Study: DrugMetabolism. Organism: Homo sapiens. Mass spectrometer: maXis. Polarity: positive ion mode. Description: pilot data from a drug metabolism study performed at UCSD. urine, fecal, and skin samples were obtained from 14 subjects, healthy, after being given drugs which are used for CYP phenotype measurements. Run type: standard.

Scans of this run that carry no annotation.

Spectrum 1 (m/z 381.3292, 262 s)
381.325[10000] 354.997[1261] 308.927[984] 379.025[984] 134.997[954]
259.985[892] 343.107[862] 127.030[831] 318.002[800] 363.316[800]
338.873[739] 339.111[739] 359.253[739] 332.906[707]

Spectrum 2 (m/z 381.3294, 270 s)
381.331[10000] 244.928[883] 233.022[588] 365.295[588] 213.049[564]
220.981[564] 226.080[564] 365.238[539] 357.108[515] 355.066[441]
150.931[417] 159.998[417] 305.089[417] 295.896[392]

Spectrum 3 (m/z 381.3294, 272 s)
381.325[10000] 322.141[1087] 324.924[1025] 379.311[870] 363.684[807]
363.322[714] 365.300[714] 246.921[683] 254.076[683] 250.937[652]
279.010[652] 129.042[590] 262.171[559] 364.198[559]

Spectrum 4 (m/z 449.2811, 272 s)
408.058[10000] 100.946[8336] 389.042[8336] 402.018[6667] 416.206[6667]
436.522[6110] 256.964[5554] 371.165[5554] 391.158[5554] 399.886[5554]
447.203[5554] 312.967[5276] 364.986[5276] 387.035[5276]

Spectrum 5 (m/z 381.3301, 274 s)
381.333[10000] 346.991[1085] 379.211[909] 167.016[880] 278.944[850]
188.921[821] 347.270[821] 334.941[792] 264.267[645] 145.029[616]
213.052[616] 236.024[616] 376.999[616] 224.911[557]

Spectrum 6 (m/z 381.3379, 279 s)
370.018[10000] 145.016[5813] 339.233[5585] 147.072[5117] 285.057[5117]
197.077[4886] 313.168[4652] 225.859[4421] 379.115[4421] 348.288[3953]

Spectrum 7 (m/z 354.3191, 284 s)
331.302[10000] 354.318[3901] 332.307[3147] 295.277[2262] 147.077[1935]
237.140[1180] 314.295[1180] 338.834[1049] 283.237[1016] 125.047[984]
293.242[984] 315.276[984] 274.915[951] 294.089[918]

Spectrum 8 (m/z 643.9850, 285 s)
641.617[10000] 365.136[7142] 407.065[5713] 617.342[5713] 583.045[5102]
574.618[4894] 641.570[4894] 215.013[4691] 641.258[4487] 408.183[4080]
383.244[3876] 402.961[3876] 454.935[3876] 623.974[3876]

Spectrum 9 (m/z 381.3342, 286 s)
381.331[10000] 361.022[535] 131.973[466] 350.230[466] 365.298[466]
359.745[449] 144.853[432] 193.933[432] 341.864[414] 180.079[397]
163.024[380] 221.024[380] 320.140[380] 319.300[363]

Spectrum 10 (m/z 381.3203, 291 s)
83.015[10000] 363.316[10000] 370.760[10000] 331.922[9541] 321.144[9089]
347.287[8178] 344.267[7726] 248.980[7270] 333.844[7270] 357.994[7270]

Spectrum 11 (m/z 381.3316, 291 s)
381.331[10000] 266.982[449] 367.256[415] 204.053[382] 347.284[366]
195.121[349] 336.987[349] 99.111[332] 149.021[332] 301.310[282]
317.995[282] 320.889[282] 363.315[266]

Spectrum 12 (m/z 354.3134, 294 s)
331.304[10000] 349.308[2219] 123.040[1854] 77.001[1742] 313.288[1714]
75.020[1602] 95.011[1517] 332.298[1517] 292.233[1039] 199.111[983]
149.095[843] 93.027[787] 203.099[787] 319.296[731]

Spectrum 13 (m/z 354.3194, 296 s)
331.303[10000] 354.323[4395] 313.293[2666] 349.302[1901] 332.312[1777]
95.011[1654] 147.078[1013] 117.073[988] 333.311[988] 337.373[815]
193.130[790] 135.083[741] 149.100[741] 331.349[741]

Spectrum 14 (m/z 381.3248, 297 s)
381.328[10000] 365.292[1111] 297.206[492] 133.962[397] 325.188[397]
345.007[381] 365.198[381] 378.003[381] 111.031[365] 269.103[333]
361.289[333] 312.819[317] 364.284[302] 137.052[286]

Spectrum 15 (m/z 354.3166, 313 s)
331.302[10000] 121.069[2095] 332.316[1993] 77.000[1722] 313.296[1554]
295.273[1385] 95.012[1317] 314.296[1284] 349.314[1250] 103.048[1216]
131.088[1115] 83.016[1014] 296.281[1014] 93.030[946]

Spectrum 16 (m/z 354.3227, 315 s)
331.299[10000] 313.294[6006] 354.322[4385] 332.310[3018] 349.308[1760]
117.068[1592] 338.336[1592] 283.252[1145] 80.992[1118] 331.347[1089]
103.070[978] 240.212[978] 329.276[894] 93.010[838]

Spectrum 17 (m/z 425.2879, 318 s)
425.286[10000] 209.078[718] 400.948[718] 423.351[695] 404.044[673]
182.943[650] 123.039[605] 367.229[583] 242.107[561] 297.164[561]
266.929[538] 349.182[538] 384.262[538] 356.985[516]

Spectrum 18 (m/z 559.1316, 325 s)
559.131[10000] 373.099[590] 357.068[356] 225.052[228] 374.109[228]
372.101[200] 356.069[189] 223.065[178] 358.068[164] 371.107[159]
301.062[154] 375.095[145] 226.053[137] 355.071[137]

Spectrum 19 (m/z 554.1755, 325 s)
371.102[10000] 355.070[8247] 223.064[7920] 299.063[4092] 356.069[3250]
285.005[2700] 224.062[2321] 225.041[2205] 372.106[2152] 373.097[1414]
281.053[1382] 357.065[1329] 551.640[1255] 297.088[1171]

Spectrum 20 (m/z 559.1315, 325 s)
559.132[10000] 357.063[523] 223.065[379] 225.066[372] 268.001[232]
224.066[210] 373.104[210] 447.109[210] 371.103[184] 301.056[177]
281.069[151] 358.066[151] 337.109[140] 297.092[129]

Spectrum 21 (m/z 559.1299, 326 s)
559.131[10000] 304.933[486] 373.103[486] 357.070[436] 129.092[397]
224.062[337] 207.029[327] 504.076[317] 223.061[307] 209.012[288]
291.853[278] 299.061[278] 371.095[278] 117.085[258]

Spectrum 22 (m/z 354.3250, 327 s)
331.302[10000] 354.320[5459] 131.083[2656] 332.308[2505] 313.295[1676]
314.298[1600] 349.312[1262] 177.130[1036] 95.010[791] 117.071[734]
146.103[734] 269.138[603] 332.357[603] 139.140[584]

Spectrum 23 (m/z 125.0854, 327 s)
115.959[10000] 101.935[4425] 83.053[4260]

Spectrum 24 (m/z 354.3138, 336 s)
331.300[10000] 354.316[7632] 313.291[3630] 332.298[1869] 349.314[1763]
314.300[1500] 165.090[1395] 107.049[1289] 299.160[1079] 95.010[1000]
207.111[842] 77.999[763] 117.067[684] 299.025[684]

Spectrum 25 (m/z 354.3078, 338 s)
331.303[10000] 313.295[4094] 332.308[1792] 295.282[1566] 349.314[1283]
333.296[1226] 75.020[1019] 131.085[1000] 164.043[906] 314.293[868]
95.016[830] 315.289[736] 103.053[679] 149.094[679]

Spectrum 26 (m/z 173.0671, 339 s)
148.988[10000] 151.938[8573] 163.970[8573]

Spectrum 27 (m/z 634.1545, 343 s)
634.149[10000] 373.092[1619] 371.098[648] 209.114[515] 374.102[515]
448.137[501] 296.141[456] 298.078[456] 375.804[456] 449.119[442]
437.173[412] 225.058[398] 587.969[398] 179.096[383]

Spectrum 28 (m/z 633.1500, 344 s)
633.151[10000] 373.099[1561] 357.070[708] 223.063[697] 356.068[366]
371.102[318] 355.071[312] 447.119[312] 300.059[301] 372.100[266]
224.063[264] 301.057[226] 374.095[213] 299.065[207]

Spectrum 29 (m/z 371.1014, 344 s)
355.069[10000] 356.071[3752] 285.009[2979] 357.072[2340] 91.050[1625]
371.099[1605] 303.029[1141] 359.787[1141] 286.016[1102] 226.042[1083]
228.997[1006] 369.307[948] 331.303[870] 369.264[812]

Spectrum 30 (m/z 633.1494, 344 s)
633.148[10000] 373.101[1460] 372.106[848] 357.070[774] 225.064[714]
223.066[585] 371.105[585] 285.011[511] 447.123[444] 356.073[437]
431.085[424] 374.079[363] 287.005[303] 298.071[303]

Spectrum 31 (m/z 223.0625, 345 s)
200.970[10000] 223.062[5264] 137.974[3157] 139.044[2947] 184.085[2947]
182.952[2842] 139.981[2421] 155.964[2421] 140.959[2316] 168.094[2316]
177.956[2211] 187.963[2211] 110.091[2106] 184.977[1895]

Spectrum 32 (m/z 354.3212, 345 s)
331.304[10000] 354.321[6431] 313.294[1741] 332.309[1548] 349.307[1282]
131.083[1088] 147.079[1028] 76.997[798] 95.013[689] 333.304[689]
117.066[617] 296.282[593] 314.294[593] 350.317[544]

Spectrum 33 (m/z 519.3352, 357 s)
347.177[10000] 459.306[8291] 403.240[4634] 460.307[4368] 235.052[3171]
481.282[2328] 291.112[1353] 291.131[1331] 348.188[1131] 404.242[1086]
461.314[798] 496.014[710] 256.261[621] 349.183[599]

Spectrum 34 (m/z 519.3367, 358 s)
459.300[10000] 403.238[7046] 347.177[6030] 460.299[1200] 348.175[1169]
404.251[1169] 441.803[1077] 349.188[1046] 517.435[1016] 237.127[954]
291.108[954] 403.199[862] 481.285[800] 347.132[769]

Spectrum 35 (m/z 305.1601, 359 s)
305.157[10000] 280.894[1113] 216.923[685] 240.799[664] 232.889[600]
252.901[600] 121.028[535] 282.873[514] 138.908[493] 234.890[493]
243.191[493] 260.998[471] 281.906[471] 281.925[471]

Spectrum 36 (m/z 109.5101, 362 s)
97.004[10000] 106.013[9734] 88.001[4668] 88.121[3601]

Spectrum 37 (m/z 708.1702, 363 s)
708.171[10000] 373.100[924] 356.071[896] 358.073[667] 357.074[514]
371.103[500] 299.073[479] 374.102[479] 225.040[452] 372.103[424]
225.059[396] 359.058[389] 361.024[389] 430.090[382]

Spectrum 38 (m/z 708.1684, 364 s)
708.170[10000] 447.119[852] 373.102[669] 372.103[615] 299.079[507]
225.045[485] 431.083[485] 375.097[421] 449.121[410] 449.201[399]
223.064[377] 335.086[377] 377.321[367] 193.203[356]

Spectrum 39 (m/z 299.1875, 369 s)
299.185[10000] 251.925[1449] 253.901[1080] 157.069[852] 252.907[824]
201.017[767] 247.090[739] 256.164[739] 198.967[682] 234.898[682]
284.187[654] 196.973[625] 211.984[625] 224.070[625]

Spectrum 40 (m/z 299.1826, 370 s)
299.182[10000] 272.213[1222] 212.999[1029] 254.255[1029] 162.121[964]
97.097[933] 182.127[900] 251.914[900] 277.903[900] 195.024[868]
253.172[804] 283.175[804] 133.084[675] 255.107[675]

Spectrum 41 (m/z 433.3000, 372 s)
433.297[10000] 281.111[1979] 213.000[1632] 197.010[1354] 394.291[1354]
189.145[1284] 279.114[1215] 148.957[1180] 85.097[1111] 228.998[1111]
269.094[1007] 210.916[972] 215.000[972] 344.669[972]

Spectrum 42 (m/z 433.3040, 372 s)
433.301[10000] 301.088[1801] 281.096[1600] 215.003[1466] 267.091[1400]
390.792[1400] 247.013[1367] 214.981[1333] 229.000[1267] 213.002[1200]
391.782[1166] 351.184[1133] 391.292[967] 397.797[967]

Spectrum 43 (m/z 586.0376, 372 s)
558.012[10000] 385.063[2529] 559.018[2069] 566.269[1725] 498.754[1610]
331.004[1552] 512.779[1495] 202.897[1379] 207.045[1379] 522.018[1379]
415.013[1322] 476.993[1322] 335.062[1265] 572.290[1265]

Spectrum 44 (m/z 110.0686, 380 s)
97.003[10000] 106.011[3899] 110.070[3474] 96.005[2795] 83.993[2034]

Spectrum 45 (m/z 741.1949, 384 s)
299.062[10000] 503.108[6450] 359.027[4421] 429.091[3481] 300.062[3162]
504.108[2725] 355.072[2534] 239.093[2466] 430.089[2030] 415.037[1987]
167.054[1940] 505.112[1918] 281.052[1265] 356.070[1110]

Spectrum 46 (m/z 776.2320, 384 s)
371.102[10000] 355.066[6025] 299.061[4399] 445.120[3962] 372.102[3828]
429.088[3716] 356.070[3301] 359.030[2705] 373.100[2683] 223.063[2368]
357.065[2200] 297.083[2178] 225.042[2009] 301.058[1750]

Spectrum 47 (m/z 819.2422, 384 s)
355.070[10000] 371.098[7920] 299.059[6465] 445.120[6050] 503.108[5312]
429.090[4666] 373.099[4087] 359.027[3557] 223.063[2979] 372.092[2842]
356.073[2771] 360.029[2310] 361.030[2310] 285.011[2286]

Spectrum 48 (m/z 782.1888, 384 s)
782.185[10000] 355.070[3352] 356.072[2814] 373.104[2814] 372.107[2296]
371.102[2111] 287.012[1334] 357.062[1296] 300.058[1204] 361.034[1204]
223.064[1148] 300.087[1093] 374.092[1093] 521.139[1093]

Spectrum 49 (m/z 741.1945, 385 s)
503.107[10000] 299.062[9829] 429.086[4868] 359.029[3948] 300.064[3921]
239.095[3796] 355.071[3340] 504.106[3167] 430.094[2698] 301.058[2144]
505.107[2089] 415.041[1923] 360.031[1749] 225.041[1722]

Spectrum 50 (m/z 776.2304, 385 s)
371.102[10000] 355.067[7646] 299.060[6777] 445.119[4468] 373.096[3962]
223.062[3950] 359.031[3474] 372.101[3459] 285.011[3418] 356.069[3418]
446.123[2744] 429.097[2325] 224.066[2157] 357.067[2073]

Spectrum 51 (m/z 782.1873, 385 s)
782.185[10000] 299.057[3352] 356.071[3244] 373.104[2654] 372.104[2359]
431.084[2359] 371.105[2306] 446.127[2252] 297.086[1823] 447.115[1823]
301.062[1797] 359.028[1797] 223.064[1582] 521.133[1421]

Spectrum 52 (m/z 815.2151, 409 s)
355.068[10000] 299.062[8237] 239.094[4678] 356.071[4541] 357.070[2490]
300.060[2380] 429.086[2134] 503.110[1874] 167.053[1724] 504.114[1669]
359.031[1587] 415.036[1450] 358.073[1437] 281.047[1218]

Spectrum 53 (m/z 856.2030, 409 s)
371.102[10000] 372.097[9128] 856.215[7102] 356.066[6956] 355.070[6376]
287.012[5869] 299.067[5506] 447.122[5070] 374.094[4854] 357.070[4637]
286.007[4347] 373.095[4347] 430.087[4347] 431.087[4274]

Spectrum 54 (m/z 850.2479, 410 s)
371.099[10000] 355.071[6899] 445.124[5308] 359.027[4795] 372.107[4026]
429.090[2949] 356.079[2922] 446.120[2410] 297.077[2128] 373.097[2051]
281.053[1948] 223.063[1897] 299.067[1820] 301.059[1794]

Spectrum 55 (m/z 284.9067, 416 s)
279.904[10000] 261.896[6416] 251.908[4946] 243.885[2834] 256.890[2834]
233.897[2781] 263.891[2700] 234.900[1765] 280.911[1685] 220.865[1658]
245.886[1577] 244.889[1417] 280.937[1283] 246.904[1230]

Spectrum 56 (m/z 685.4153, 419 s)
625.384[10000] 513.255[5176] 626.388[4370] 569.316[4077] 299.068[2979]
225.056[2913] 300.064[2039] 223.063[1813] 223.080[1586] 627.370[1423]
224.061[1392] 373.086[1392] 570.323[1392] 371.094[1327]

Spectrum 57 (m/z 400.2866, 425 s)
378.005[10000] 378.998[6372] 115.961[3071] 387.007[2418] 368.000[2255]
377.000[2255] 368.998[1960] 149.986[1569] 299.165[1569] 191.967[1274]
357.999[1242] 163.072[1177] 336.989[1177] 199.069[1046]

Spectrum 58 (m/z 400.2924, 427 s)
378.001[10000] 387.009[6016] 367.998[5293] 377.005[4707] 368.994[4536]
378.999[3884] 368.288[3813] 388.001[3472] 366.998[3264] 115.960[2336]
133.969[2234] 151.971[2028] 357.997[1649] 135.975[1512]

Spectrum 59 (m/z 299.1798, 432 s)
299.182[10000] 239.144[1378] 89.053[1052] 283.172[818] 256.926[724]
297.151[654] 259.888[608] 295.011[584] 176.111[561] 203.092[561]
249.910[561] 233.988[537] 241.207[537] 278.903[537]

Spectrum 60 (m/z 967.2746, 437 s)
355.070[10000] 371.102[9277] 429.087[7954] 445.119[3982] 359.023[3030]
356.071[2856] 430.087[2681] 299.060[2396] 372.100[2352] 373.099[2286]
239.094[2242] 446.116[2145] 519.136[1805] 447.114[1794]
